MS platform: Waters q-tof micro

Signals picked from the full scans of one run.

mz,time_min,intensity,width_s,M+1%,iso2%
964.925,9.28,1.0e4,2,62,23
1056.980,9.28,1.5e3,4,-,-
970.882,9.28,2.9e3,2,-,-
1005.952,9.28,1.8e3,3,50,-
722.523,9.28,1.4e3,2,-,-
430.914,9.29,1.8e3,4,-,-
1030.967,9.30,1.5e3,2,-,-
1030.978,9.30,1.7e3,4,98,-
1121.017,9.31,1.6e3,2,-,-
1004.959,9.33,1.4e3,3,71,-
1117.961,9.34,2.0e3,1,-,-
1143.970,9.34,1.6e3,1,-,-
1149.051,9.35,2.9e3,5,-,-
1101.978,9.35,2.4e3,4,-,-
1170.991,9.35,1.3e3,2,-,-
1117.947,9.36,2.3e3,3,-,-
1150.058,9.36,2.3e3,4,60,31
1076.959,9.36,3.7e3,4,-,-
1127.992,9.36,2.1e3,3,48,-
978.938,9.36,1.4e3,3,69,-
1091.935,9.36,4.3e3,3,79,-
1143.962,9.36,1.7e3,2,98,40
1123.036,9.37,3.8e3,4,88,44
1097.021,9.37,5.9e3,4,100,49
1075.958,9.37,5.1e3,4,-,-
1102.981,9.37,2.4e3,4,-,-
1117.960,9.37,2.3e3,2,77,38
1047.996,9.37,1.5e3,4,19,-
1175.081,9.37,1.4e3,1,56,-
1050.948,9.37,4.7e3,3,38,11
1066.915,9.37,3.3e3,3,-,-
1112.038,9.37,1.6e3,3,-,-
1065.919,9.38,5.4e3,3,73,33
326.377,9.38,1.7e3,20,-,-
1077.964,9.38,1.5e3,4,37,-
1049.944,9.38,5.9e3,3,-,-
1087.017,9.38,1.4e3,3,46,-
1092.933,9.39,1.4e3,2,-,-
722.515,9.40,2.1e3,3,-,-
1150.075,9.40,1.5e3,2,-,-
1039.903,9.41,3.7e3,3,-,-
1076.986,9.41,1.3e3,1,-,-
933.783,9.41,4.8e3,3,78,-
918.803,9.41,2.4e3,1,47,-
1018.974,9.41,9.9e3,3,81,29
886.837,9.41,7.6e3,2,68,29
1023.929,9.41,4.1e3,4,66,-
1123.052,9.41,1.5e3,2,-,-
939.874,9.42,5.1e3,3,44,-
917.814,9.42,4.1e3,2,-,-
907.763,9.42,2.1e3,3,89,-
860.822,9.42,1.9e3,2,54,-
943.828,9.42,1.4e3,1,-,-
960.810,9.42,1.8e3,3,53,31
891.792,9.42,1.7e3,2,70,-
940.874,9.42,2.3e3,3,-,-
1040.901,9.42,2.0e3,3,-,-
938.869,9.43,7.1e3,3,-,-
959.793,9.43,2.2e3,3,72,-
1086.018,9.43,2.4e3,3,48,-
992.957,9.44,6.3e3,2,73,24
1013.887,9.44,2.8e3,2,49,23
1085.021,9.44,2.1e3,3,-,-
997.908,9.45,2.5e3,2,75,-
998.924,9.45,1.3e3,3,53,-
1059.002,9.45,3.0e3,3,81,31
1149.056,9.46,1.6e3,2,-,-
1033.990,9.47,1.3e3,3,53,-
362.925,9.48,1.6e3,2,-,-
1032.988,9.48,1.5e3,3,-,-
1130.002,9.50,2.3e3,2,81,-
1152.060,9.50,1.7e3,4,43,-
1103.992,9.51,5.4e3,4,90,-
1119.965,9.51,4.7e3,3,-,-
1125.050,9.51,4.0e3,4,100,-
1140.064,9.51,2.1e3,2,75,29
1146.977,9.51,1.8e3,5,-,-
1152.075,9.51,1.8e3,2,-,-
1120.969,9.52,4.0e3,3,45,-
1077.976,9.53,7.9e3,3,76,31
1114.050,9.53,2.8e3,5,69,28
1127.053,9.53,2.2e3,3,-,-
1076.025,9.53,1.7e3,3,-,-
326.378,9.53,1.5e3,9,-,-
1093.949,9.53,6.3e3,3,80,-
1049.003,9.53,1.5e3,1,47,-
1126.077,9.53,1.4e3,2,-,-
1051.961,9.55,3.7e3,3,75,-
1067.935,9.55,3.5e3,3,61,26
1047.004,9.55,8.7e3,3,76,29
362.929,9.56,1.3e3,1,-,-
1094.974,9.57,1.5e3,2,42,-
1113.051,9.58,1.5e3,4,-,-
940.883,9.58,3.7e3,3,81,28
909.782,9.58,1.6e3,2,61,-
914.868,9.58,4.4e3,2,58,19
961.814,9.58,1.8e3,3,74,23
862.834,9.58,1.7e3,3,-,-
935.803,9.58,1.5e3,3,78,40
888.852,9.59,3.4e3,2,66,26
